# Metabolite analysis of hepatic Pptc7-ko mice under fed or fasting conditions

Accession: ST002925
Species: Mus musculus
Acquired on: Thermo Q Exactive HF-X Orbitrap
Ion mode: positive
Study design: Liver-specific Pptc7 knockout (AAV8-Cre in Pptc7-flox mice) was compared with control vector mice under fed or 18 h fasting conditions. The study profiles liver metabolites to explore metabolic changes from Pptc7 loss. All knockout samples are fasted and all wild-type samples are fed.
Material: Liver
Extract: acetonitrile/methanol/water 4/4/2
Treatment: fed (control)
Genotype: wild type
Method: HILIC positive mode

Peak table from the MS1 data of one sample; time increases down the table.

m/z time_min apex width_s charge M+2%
360.3621 0.62 4.4e5 6 - -
319.3034 0.62 4.0e5 5 - -
177.1121 0.62 3.8e5 5 - -
242.2840 0.62 3.2e5 6 - -
265.1885 0.62 2.7e5 3 - -
456.1687 0.62 2.7e5 4 - -
277.1046 0.63 2.1e6 5 - -
554.2572 0.63 1.4e6 8 - -
233.0785 0.63 1.4e6 5 - -
304.2848 0.63 1.4e6 4 - -
268.9983 0.63 8.0e5 5 - -
248.0386 0.63 6.9e5 5 - -
369.1605 0.63 5.2e5 4 - -
257.1787 0.63 4.7e5 5 - -
623.3155 0.63 4.0e5 5 - -
238.1648 0.63 3.9e5 6 - -
316.3209 0.63 3.7e5 13 - -
735.3339 0.63 3.6e5 4 - -
390.2974 0.63 2.6e5 5 - -
303.3087 0.63 2.6e5 11 - -
787.5075 0.64 3.1e6 10 - -
762.5053 0.64 3.0e6 6 - -
266.1724 0.64 2.1e6 5 - -
569.2296 0.64 2.0e6 9 - -
279.2041 0.64 2.0e6 6 - -
909.5453 0.64 1.8e6 3 1 -
814.5338 0.64 1.6e6 5 1 30
812.5154 0.64 1.3e6 4 1 -
252.1569 0.64 9.5e5 5 - -
316.2116 0.64 9.2e5 4 - -
256.2997 0.64 8.5e5 13 - -
718.5324 0.64 8.2e5 6 1 -
851.3965 0.64 7.9e5 3 1 -
858.5244 0.64 7.9e5 6 - -
457.1809 0.64 7.1e5 10 - -
383.1440 0.64 6.6e5 4 - -
346.3314 0.64 6.6e5 6 - -
808.4829 0.64 6.5e5 4 - -
802.4771 0.64 6.5e5 5 1 -
395.1674 0.64 6.2e5 4 - -
374.3027 0.64 5.9e5 10 - -
834.5269 0.64 5.7e5 4 1 -
222.0548 0.64 5.2e5 5 - -
260.1289 0.64 4.4e5 4 - -
414.1740 0.64 4.4e5 5 - -
806.5070 0.64 4.4e5 4 - -
362.3260 0.64 4.2e5 7 - -
339.1709 0.64 4.2e5 5 - -
284.2005 0.64 4.1e5 5 - -
784.4844 0.64 3.8e5 5 - -
440.2022 0.64 3.6e5 3 - -
392.3131 0.64 3.5e5 10 - -
374.3626 0.64 3.5e5 6 - -
760.4870 0.64 3.4e5 5 - -
558.2469 0.64 3.1e5 3 - -
425.2142 0.64 2.9e5 2 - -
879.7382 0.64 2.7e5 4 - -
571.2337 0.64 2.7e5 5 - -
232.0613 0.65 3.1e6 5 1 -
199.9989 0.65 2.2e6 6 - -
560.2626 0.65 2.1e6 6 1 -
181.0285 0.65 2.1e6 5 - -
186.9952 0.65 2.1e6 6 - -
294.0226 0.65 1.9e6 5 1 -
165.0508 0.65 1.6e6 6 - -
254.1725 0.65 1.1e6 5 - -
337.1045 0.65 9.4e5 5 - -
243.1202 0.65 8.7e5 5 - -
202.9691 0.65 7.1e5 8 - -
576.2365 0.65 3.9e5 9 - -
168.1230 0.65 3.9e5 7 - -
409.1616 0.65 3.4e5 5 - -
645.2396 0.65 3.4e5 3 - -
830.4970 0.65 2.9e5 5 - -
203.0078 0.65 2.9e5 4 - -
84.0643 0.65 2.8e5 86 - -
129.1022 0.65 2.7e5 20 - -
459.1774 0.65 2.6e5 19 - -
806.5686 0.66 3.0e6 4 1 26
832.5840 0.66 1.2e6 4 1 -
782.5687 0.66 1.1e6 5 1 -
834.5973 0.66 8.5e5 3 - -
199.0012 0.66 6.9e5 5 - -
828.5504 0.66 6.2e5 3 1 -
272.0926 0.66 6.0e5 5 - -
830.5664 0.66 6.0e5 4 - -
810.5986 0.66 5.5e5 7 - -
854.5677 0.66 4.6e5 4 - -
272.2946 0.66 4.6e5 5 - -
804.5511 0.66 4.3e5 4 1 -
284.9721 0.66 3.8e5 5 - -
262.2373 0.66 3.4e5 6 - -
206.0774 0.66 2.9e5 4 - -
200.9967 0.66 2.9e5 4 - -
316.2842 0.66 2.8e5 6 - -
102.0342 0.66 2.6e5 4 - -
146.0188 0.67 3.5e6 15 - -
158.9640 0.67 7.4e5 7 - -
589.3268 0.67 4.7e5 9 1 -
118.1228 0.67 3.6e5 5 - -
122.9660 0.68 2.5e6 4 - -
138.1277 0.68 1.6e6 71 - -
164.0738 0.68 1.1e6 5 - -
120.9664 0.68 1.0e6 56 - -
122.0967 0.68 9.9e5 7 - -
712.3009 0.68 8.3e5 8 1 -
136.9401 0.68 7.7e5 54 - -
174.9379 0.68 4.0e5 6 - -
480.2447 0.68 3.4e5 13 - -
654.3252 0.68 3.4e5 8 - -
319.9629 0.68 3.1e5 5 - -
113.0712 0.69 1.9e6 2 - -
81.0453 0.69 1.1e6 2 - -
79.9903 0.70 2.0e6 6 - -
421.3169 0.70 2.0e6 9 - -
98.0717 0.70 1.3e6 4 - -
123.1464 0.70 3.6e5 4 - -
446.2534 0.70 2.2e6 7 1 -
708.5111 0.70 1.3e6 7 1 -
407.3015 0.70 1.0e6 15 - -
299.1006 0.70 8.8e5 11 - -
638.3466 0.70 8.4e5 8 1 -
790.4506 0.70 4.6e5 4 1 -
96.0448 0.71 4.5e5 18 - -
585.2686 0.71 2.6e5 2 - -
79.0218 0.72 1.4e6 4 - -
694.4956 0.72 5.9e5 15 - -
528.2702 0.72 4.8e5 7 - -
599.3902 0.74 1.3e6 3 1 -
86.0970 0.74 1.2e6 12 - -
653.3221 0.74 8.0e5 7 - -
498.3075 0.74 7.3e5 7 - -
298.1682 0.74 3.9e5 16 - -
123.1438 0.75 3.4e6 9 - -
300.7003 0.75 3.3e5 3 - -
960.5418 0.75 3.1e5 9 1 -
259.2016 0.76 4.0e5 3 - -
113.0713 0.77 1.4e6 2 - -
98.0717 0.77 1.3e6 2 - -
132.1021 0.77 1.1e6 5 - -
247.1151 0.77 6.9e5 13 - -
81.0453 0.78 1.7e6 2 - -
294.0227 0.79 1.9e6 4 - -
122.7228 0.79 5.8e5 9 - -
721.5065 0.80 1.2e6 18 - -
219.1130 0.80 9.8e5 3 - -
726.4618 0.80 6.8e5 15 1 -
202.0862 0.80 5.4e5 4 - -
519.3065 0.80 2.5e5 3 - -
659.3901 0.81 6.3e5 4 - -
907.6312 0.81 4.3e5 3 - -
163.0866 0.81 3.1e5 6 - -
512.5037 0.81 2.5e5 15 - -
620.4378 0.82 4.6e5 6 1 -
98.0717 0.83 1.3e6 2 - -
113.0712 0.83 8.8e5 2 - -
122.7214 0.83 7.4e5 17 - -
196.0968 0.84 3.0e6 5 1 -
254.1725 0.84 2.9e6 4 1 -
233.0785 0.84 1.3e6 5 - -
212.1492 0.84 1.2e6 4 - -
272.0925 0.84 1.1e6 5 - -
214.1800 0.84 1.0e6 5 - -
610.3005 0.84 4.9e5 4 - -
136.0756 0.84 4.3e5 4 - -
170.1175 0.84 3.3e5 6 - -
858.5342 0.84 3.3e5 7 1 -
218.9431 0.84 3.0e5 19 - -
460.3785 0.84 2.9e5 6 - -
312.2017 0.84 2.9e5 7 - -
122.9686 0.85 1.4e6 2 - -
339.2892 0.85 4.6e5 6 - -
177.1121 0.85 3.6e5 5 - -
232.1906 0.85 3.3e5 5 - -
79.0218 0.86 2.5e6 9 - -
81.0453 0.86 2.2e6 3 - -
337.2734 0.86 4.5e5 6 - -
223.1417 0.86 3.5e5 3 - -
151.0964 0.87 1.3e6 5 - -
123.3901 0.87 1.2e6 4 - -
248.0384 0.87 9.0e5 5 - -
226.0565 0.87 4.8e5 3 - -
446.3625 0.87 4.3e5 4 - -
231.1702 0.87 2.8e5 2 - -
138.0913 0.88 1.4e6 7 - -
397.2194 0.88 6.3e5 3 - -
189.0522 0.88 3.1e5 5 - -
80.0501 0.89 2.5e6 16 1 -
277.1046 0.89 2.3e6 3 1 -
119.0606 0.89 2.2e6 6 1 -
125.0709 0.89 1.2e6 10 - -
79.0419 0.89 1.1e6 5 - -
475.1471 0.89 9.5e5 4 1 66
263.1211 0.89 6.6e5 3 - -
498.3069 0.89 6.6e5 5 - -
722.5093 0.89 6.1e5 18 - -
928.6180 0.89 5.0e5 4 1 -
301.1191 0.89 4.1e5 2 - -
78.0342 0.89 3.5e5 15 - -
695.4986 0.89 3.2e5 14 - -
798.5058 0.89 2.7e5 6 - -
122.0475 0.89 2.6e5 9 - -
231.0723 0.90 2.5e6 3 - -
188.0666 0.90 1.3e6 3 - -
243.1203 0.90 1.1e6 4 - -
708.5112 0.90 9.3e5 6 - -
156.0402 0.90 6.3e5 4 - -
238.1648 0.90 6.3e5 4 - -
373.0788 0.90 4.8e5 3 - -
122.3622 0.90 3.9e5 10 - -
439.1700 0.90 2.9e5 6 - -
108.0560 0.91 1.3e6 17 - -
499.1918 0.91 4.0e5 2 - -
199.0463 0.91 3.0e5 3 - -
365.1569 0.92 2.8e6 4 1 -
97.0401 0.92 4.6e5 4 - -
143.0815 0.92 4.2e5 11 - -
381.1304 0.92 2.8e5 4 - -
223.0898 0.93 8.0e5 4 - -
89.0715 0.93 2.9e5 7 - -
116.0709 0.95 9.8e5 4 - -
407.1994 0.95 8.0e5 4 - -
329.2795 0.95 3.3e5 5 - -
210.0793 0.95 2.5e6 4 - -
198.8127 0.95 5.5e5 4 - -
197.4469 0.95 5.4e5 4 - -
121.0320 0.95 4.6e5 3 - -
619.2724 0.96 2.1e6 2 1 -
337.1045 0.96 1.9e6 4 1 -
135.0805 0.96 1.5e6 4 - -
344.2276 0.96 1.4e6 4 - -
299.1486 0.96 1.1e6 4 1 -
548.2350 0.96 6.5e5 4 - -
349.1830 0.96 5.7e5 4 - -
327.2011 0.96 4.7e5 5 - -
627.2582 0.96 4.4e5 2 - -
165.0757 0.96 4.3e5 4 - -
120.0480 0.96 3.9e5 4 - -
491.0856 0.96 3.3e5 2 - -
641.1870 0.96 2.8e5 4 - -
81.0176 0.96 2.6e5 5 - -
222.1276 0.98 7.5e5 6 1 -
728.3948 0.98 4.8e5 6 1 -
261.1995 0.98 4.5e5 5 - -
359.1345 0.98 3.2e5 2 - -
406.1081 0.98 3.1e5 2 - -
983.5761 0.98 2.7e5 3 1 -
102.0554 0.99 1.5e6 9 - -
790.4509 0.99 7.0e5 11 1 -
355.3317 0.99 3.1e5 5 - -
217.1548 1.00 3.9e5 6 - -
197.9454 1.01 6.1e5 7 - -
203.1389 1.02 9.5e5 6 - -
198.1850 1.02 6.5e5 16 - -
180.1745 1.02 3.8e5 15 - -
388.2539 1.04 5.7e5 7 - -
238.1472 1.04 4.2e5 7 - -
928.6194 1.04 3.6e5 6 - -
208.1696 1.04 2.8e5 18 - -
98.0717 1.05 7.4e5 2 - -
212.1644 1.05 7.2e5 10 - -
446.2535 1.05 5.0e5 40 1 -
252.1569 1.05 4.4e5 8 - -
166.0975 1.05 3.0e5 18 - -
260.1291 1.05 3.0e5 4 - -
139.0502 1.05 2.9e5 9 - -
134.0812 1.06 1.5e6 9 - -
127.0867 1.06 2.7e5 17 - -
245.0590 1.07 3.1e5 9 - -
136.0394 1.08 5.4e5 6 - -
289.2484 1.08 4.0e5 8 - -
177.0659 1.09 1.9e6 6 1 -
154.0499 1.09 9.9e5 7 - -
712.3009 1.09 5.6e5 4 1 -
414.1744 1.09 3.5e5 9 - -
268.1519 1.09 3.3e5 7 - -
392.1922 1.09 2.7e5 9 - -
815.5086 1.09 2.7e5 5 1 -
213.1053 1.09 2.6e5 7 - -
960.5432 1.10 9.1e5 5 1 29
383.1441 1.10 7.9e5 8 1 37
432.2803 1.10 4.2e5 8 - -
520.2707 1.10 4.0e5 12 - -
168.0655 1.11 1.5e6 12 1 -
603.5347 1.12 4.4e5 6 1 -
577.5192 1.13 1.7e6 6 1 -
247.1152 1.13 8.5e5 9 - -
575.5036 1.13 4.6e5 6 1 -
320.1500 1.13 4.3e5 6 - -
100.0761 1.13 4.1e5 20 - -
298.1683 1.14 7.9e5 8 1 -
150.0550 1.14 7.2e5 12 - -
771.5144 1.14 6.9e5 6 1 -
602.4052 1.14 2.6e5 8 - -
256.0749 1.15 4.5e5 6 - -
112.0509 1.15 3.6e5 17 - -
476.3066 1.15 3.3e5 9 - -
98.0718 1.16 8.2e5 4 - -
549.1841 1.16 6.5e5 8 1 63
167.0817 1.16 2.7e5 22 - -
395.1675 1.17 3.6e5 20 - -
205.9437 1.17 2.8e5 60 - -
666.3039 1.17 2.6e5 11 - -
81.0454 1.18 1.0e6 6 - -
291.1200 1.18 3.8e5 9 - -
219.0630 1.18 3.8e5 9 - -
250.3491 1.19 3.3e5 4 - -
249.8345 1.19 2.9e5 7 - -
664.2978 1.20 2.7e6 11 1 -
251.0903 1.20 1.3e6 10 - -
181.1070 1.20 1.0e6 10 - -
296.0988 1.20 8.8e5 10 1 -
252.1090 1.20 4.9e5 11 - -
189.1233 1.22 4.5e5 7 - -
232.0828 1.22 4.2e5 12 - -
312.2015 1.25 4.4e5 9 - -
288.1492 1.25 2.9e5 9 - -
242.1058 1.26 3.1e5 9 - -
154.0862 1.31 5.9e5 14 - -
256.8502 1.31 3.8e5 6 3 -
384.7718 1.32 7.4e5 6 2 -
230.1751 1.32 4.8e5 10 - -
407.3016 1.32 2.9e5 49 - -
731.4907 1.35 2.6e5 10 1 -
69.0454 1.36 1.5e6 16 - -
79.9903 1.37 1.9e6 42 - -
496.2727 1.39 2.3e6 17 1 -
514.2833 1.39 7.1e5 44 - -
722.5092 1.40 6.4e5 46 - -
558.2472 1.40 5.2e5 21 - -
518.3114 1.40 2.8e5 8 - -
682.4859 1.41 3.2e5 29 - -
694.4956 1.44 9.4e5 35 - -
172.0402 1.47 3.0e5 19 - -
680.4800 1.51 2.5e6 54 1 -
523.2893 1.51 1.0e6 18 - -
483.2967 1.51 5.8e5 19 - -
607.3909 1.51 5.4e5 37 - -
695.4989 1.51 4.6e5 32 1 -
459.1776 1.51 3.8e5 8 - -
750.5203 1.51 3.3e5 35 - -
402.2637 1.52 5.6e5 7 - -
111.0556 1.54 3.3e6 39 - -
104.0710 1.54 1.2e6 8 - -
81.0453 1.54 9.2e5 4 - -
98.0718 1.54 8.7e5 5 - -
113.0713 1.54 7.9e5 8 - -
167.0927 1.54 5.6e5 12 - -
140.0818 1.54 3.4e5 14 - -
187.1441 1.54 3.0e5 17 - -
457.1809 1.56 1.2e6 12 - -
150.0583 1.56 5.5e5 12 - -
86.0606 1.56 5.0e5 20 - -
392.1922 1.56 4.3e5 10 - -
517.3306 1.58 8.8e5 18 - -
500.3041 1.59 2.7e6 15 1 -
482.2937 1.59 2.1e6 18 - -
465.2862 1.59 1.7e6 18 1 -
708.5115 1.59 1.7e6 38 1 12
544.2679 1.59 1.3e6 18 1 -
460.2690 1.59 8.3e5 46 - -
538.2602 1.59 5.1e5 16 1 -
666.4633 1.59 4.3e5 51 - -
629.2455 1.59 3.7e5 11 - -
293.8956 1.59 3.6e5 16 - -
560.2414 1.59 3.5e5 14 - -
277.9219 1.59 3.1e5 10 - -
144.9822 1.60 2.2e6 64 - -
192.9444 1.60 4.5e5 18 - -
107.9672 1.61 2.3e6 59 - -
148.9934 1.61 1.8e6 59 - -
123.9409 1.61 1.6e6 81 - -
146.9803 1.61 9.7e5 64 - -
208.9183 1.61 4.4e5 56 - -
164.9673 1.61 3.5e5 54 - -
309.8696 1.61 2.6e5 28 - -
261.1994 1.62 4.7e5 10 - -
190.0198 1.62 3.0e5 11 - -
518.3336 1.62 2.7e5 13 - -
248.1856 1.64 3.1e5 10 - -
227.9816 1.65 2.8e5 17 - -
243.1828 1.66 3.2e6 5 2 -
485.3584 1.66 2.1e6 5 1 -
285.2535 1.66 7.5e5 9 1 -
536.2653 1.67 1.3e6 19 - -
532.3129 1.67 5.7e5 14 - -
210.0616 1.70 1.1e6 11 1 -
120.0657 1.72 9.8e5 6 - -
79.9903 1.73 2.1e6 8 - -
531.3098 1.73 1.8e6 16 - -
384.7718 1.73 1.5e6 6 2 -
245.2223 1.73 9.8e5 11 1 -
217.1369 1.73 6.2e5 19 - -
434.7799 1.73 3.7e5 16 - -
148.0968 1.74 1.8e6 10 1 9
645.2416 1.74 2.9e5 33 - -
206.0660 1.74 2.8e5 53 - -
130.0864 1.76 1.7e6 10 1 -
81.0453 1.76 1.4e6 3 - -
256.8503 1.76 8.3e5 6 3 -
